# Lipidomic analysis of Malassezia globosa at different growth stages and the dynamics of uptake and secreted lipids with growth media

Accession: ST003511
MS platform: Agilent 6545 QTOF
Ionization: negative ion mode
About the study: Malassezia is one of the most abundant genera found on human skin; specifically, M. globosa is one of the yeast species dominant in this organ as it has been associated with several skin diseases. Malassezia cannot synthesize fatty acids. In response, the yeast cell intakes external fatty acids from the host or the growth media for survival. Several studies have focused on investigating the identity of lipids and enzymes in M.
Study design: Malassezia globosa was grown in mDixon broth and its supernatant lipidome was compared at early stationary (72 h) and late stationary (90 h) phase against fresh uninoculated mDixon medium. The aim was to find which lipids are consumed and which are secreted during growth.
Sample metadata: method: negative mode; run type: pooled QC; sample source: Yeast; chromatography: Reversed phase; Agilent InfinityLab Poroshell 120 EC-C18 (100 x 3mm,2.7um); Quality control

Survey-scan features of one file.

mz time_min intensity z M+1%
784.586 2.03 4.7e5 1 40
392.291 2.03 4.2e5 1 20
437.293 2.03 2.9e5 1 30
809.577 2.03 4.6e4 1 51
454.282 2.03 1.4e4 1 34
1183.860 2.03 1.3e4 1 67
808.579 2.03 9.6e3 - -
827.588 2.03 9.5e3 1 57
481.300 2.03 6.5e3 1 37
551.288 2.03 6.3e3 1 31
578.301 2.03 4.0e3 - -
476.302 2.03 3.6e3 - -
427.264 2.04 6.2e4 1 26
293.180 2.04 6.4e3 - -
463.289 2.04 5.9e3 1 33
337.207 2.04 3.7e3 1 18
838.586 2.04 3.5e3 1 76
435.294 2.04 1.8e4 1 33
467.303 2.04 1.4e4 1 29
805.562 2.04 1.3e4 1 62
813.590 2.04 1.1e4 1 52
717.479 2.04 7.8e3 - -
339.201 2.05 2.1e4 - -
265.149 2.05 8.6e3 1 19
731.495 2.05 4.4e3 - -
325.186 2.05 3.5e4 - -
311.170 2.06 4.2e4 - -
421.228 2.06 4.7e3 - -
852.601 2.07 4.9e3 1 60
460.308 2.09 1.2e4 1 31
315.255 2.12 5.5e3 1 26
430.297 2.17 8.8e3 - -
334.240 2.23 1.4e4 1 23
358.241 2.25 3.4e3 - -
1033.988 2.33 8.3e4 - -
134.865 2.40 1.1e4 - -
283.265 2.45 3.5e3 - -
325.185 2.46 4.2e3 1 26
119.036 2.55 4.3e3 - -
310.240 2.56 8.6e3 - -
591.356 2.57 2.0e4 1 39
251.202 2.71 3.5e3 - -
854.580 2.72 3.3e3 1 73
465.288 2.79 1.0e4 - -
455.259 2.87 4.1e3 1 46
419.282 2.88 1.7e5 1 26
839.570 2.88 1.0e4 1 56
463.289 2.88 3.9e3 - -
298.240 2.88 5.7e3 1 26
336.256 3.03 4.0e4 1 23
360.255 3.05 7.0e3 1 23
250.145 3.17 3.4e3 1 17
170.833 3.22 3.9e3 - -
386.272 3.31 4.5e3 1 29
324.256 3.31 3.6e3 1 36
1033.988 3.63 8.0e4 - -
968.005 3.72 4.0e3 - -
312.256 3.75 1.6e5 1 19
1034.990 3.75 1.8e4 - -
112.986 3.75 1.3e4 - -
625.518 3.75 5.9e3 1 45
271.229 4.10 2.1e4 1 19
123.902 4.15 3.7e3 - -
338.272 4.25 1.1e5 1 23
326.271 4.44 5.5e3 1 24
338.271 4.48 5.8e3 - -
271.229 4.48 5.3e3 1 29
838.586 4.60 4.1e3 1 51
297.244 4.69 7.0e3 1 19
838.585 4.78 4.1e3 1 74
326.271 4.80 4.0e3 - -
297.245 5.08 4.8e3 1 26
285.245 5.21 3.9e3 - -
797.559 5.27 5.3e3 1 51
301.218 5.31 3.9e3 1 29
1034.991 5.58 1.7e4 - -
1033.988 5.70 8.3e4 - -
340.287 5.93 5.9e4 1 22
112.986 5.93 7.7e3 - -
445.319 6.03 4.3e3 1 27
489.345 6.07 3.3e3 1 37
533.372 6.09 4.2e3 1 28
339.234 6.13 1.7e4 1 30
327.234 6.19 4.4e3 1 30
253.218 6.22 4.3e3 - -
299.260 6.27 2.0e4 1 16
202.019 6.35 3.8e3 - -
311.170 6.44 4.8e3 1 25
325.185 6.44 6.9e3 1 21
339.201 6.45 5.3e3 1 36
303.234 6.48 1.7e4 1 22
202.019 6.55 3.3e3 - -
299.260 6.56 5.7e3 1 21
822.590 6.58 6.4e3 1 70
1033.988 6.60 9.1e4 - -
515.278 6.60 3.4e3 1 32
339.201 6.61 4.4e3 - -
442.283 6.61 3.9e3 - -
429.268 6.62 7.0e4 1 21
667.536 6.62 6.1e4 1 39
471.278 6.62 1.9e4 1 42
428.272 6.62 1.6e4 - -
470.280 6.62 1.4e4 - -
445.280 6.62 8.7e3 1 21
443.265 6.62 8.5e3 - -
368.318 6.62 8.3e3 1 28
443.282 6.62 6.1e3 - -
444.282 6.62 5.9e3 - -
415.270 6.62 5.1e3 1 41
469.284 6.62 4.2e3 - -
666.538 6.62 1.4e4 - -
325.185 6.62 5.8e3 1 19
501.271 6.62 4.4e3 - -
442.268 6.62 4.0e3 - -
311.170 6.62 3.6e3 - -
403.269 6.62 3.4e3 1 27
279.234 6.66 5.1e4 1 18
329.250 6.72 5.1e3 1 24
239.060 6.74 4.0e3 1 25
649.131 6.74 3.6e3 1 56
205.014 6.84 5.5e3 - -
202.019 6.88 4.3e3 - -
130.000 6.88 3.4e3 - -
781.564 6.89 4.5e3 1 50
130.017 6.96 5.3e3 - -
781.564 7.00 7.5e3 1 63
203.016 7.04 4.2e3 - -
131.014 7.14 6.4e3 - -
204.018 7.14 4.1e3 - -
130.996 7.25 4.8e3 - -
158.012 7.27 9.4e3 - -
487.310 7.27 3.9e3 - -
159.009 7.27 1.2e4 - -
305.250 7.32 6.0e3 1 28
382.335 7.32 3.4e3 1 38
255.234 7.33 2.2e5 1 17
311.170 7.33 1.5e4 1 23
414.254 7.33 6.8e3 - -
437.311 7.33 6.2e3 1 27
511.476 7.33 4.3e3 1 43
325.186 7.34 2.0e4 1 26
339.201 7.34 1.5e4 1 22
415.251 7.34 1.0e4 1 23
293.179 7.34 6.9e3 1 24
387.239 7.34 5.4e3 1 25
423.295 7.34 4.6e3 1 32
409.279 7.34 4.6e3 1 32
265.149 7.34 4.2e3 1 21
337.206 7.34 3.6e3 - -
597.475 7.34 3.4e3 1 43
205.014 7.42 5.5e3 - -
131.014 7.44 5.6e3 - -
158.012 7.44 8.7e3 - -
487.310 7.44 4.2e3 - -
202.019 7.46 3.8e3 - -
130.996 7.46 4.5e3 - -
204.017 7.46 3.8e3 - -
130.017 7.47 3.7e3 - -
159.008 7.48 1.1e4 - -
203.016 7.49 3.7e3 - -
413.254 7.54 3.3e3 1 16
281.250 7.55 3.2e5 1 21
325.185 7.55 1.3e4 1 22
339.201 7.55 1.0e4 1 20
563.507 7.55 7.6e3 1 43
440.270 7.55 6.1e3 - -
311.169 7.55 8.7e3 1 23
441.267 7.55 7.5e3 1 27
451.326 7.55 6.0e3 1 26
293.178 7.55 5.3e3 1 25
437.311 7.55 3.6e3 1 48
745.613 7.56 3.8e3 1 55
239.060 7.57 3.4e3 - -
165.041 7.61 3.7e3 - -
313.079 7.62 6.9e3 - -
751.163 7.62 3.4e3 1 64
723.150 7.62 5.3e3 1 68
132.868 7.68 3.3e3 - -
204.018 7.69 3.9e3 - -
202.019 7.71 3.7e3 - -
281.250 7.72 5.5e3 - -
726.533 7.73 7.9e3 1 57
203.016 7.73 4.4e3 - -
497.316 7.81 4.2e3 - -
542.306 7.81 4.1e3 - -
472.313 7.81 8.6e3 - -
470.300 7.81 7.6e3 - -
559.237 7.81 7.0e3 1 26
399.294 7.81 6.1e3 1 29
723.599 7.82 1.2e5 1 44
457.301 7.82 1.2e5 1 24
456.303 7.82 2.6e4 - -
722.601 7.82 2.6e4 - -
499.310 7.82 2.4e4 1 35
471.298 7.82 1.4e4 - -
473.312 7.82 1.2e4 1 26
471.313 7.82 8.7e3 - -
443.301 7.82 8.7e3 1 34
762.603 7.82 6.3e3 1 42
470.316 7.82 5.1e3 - -
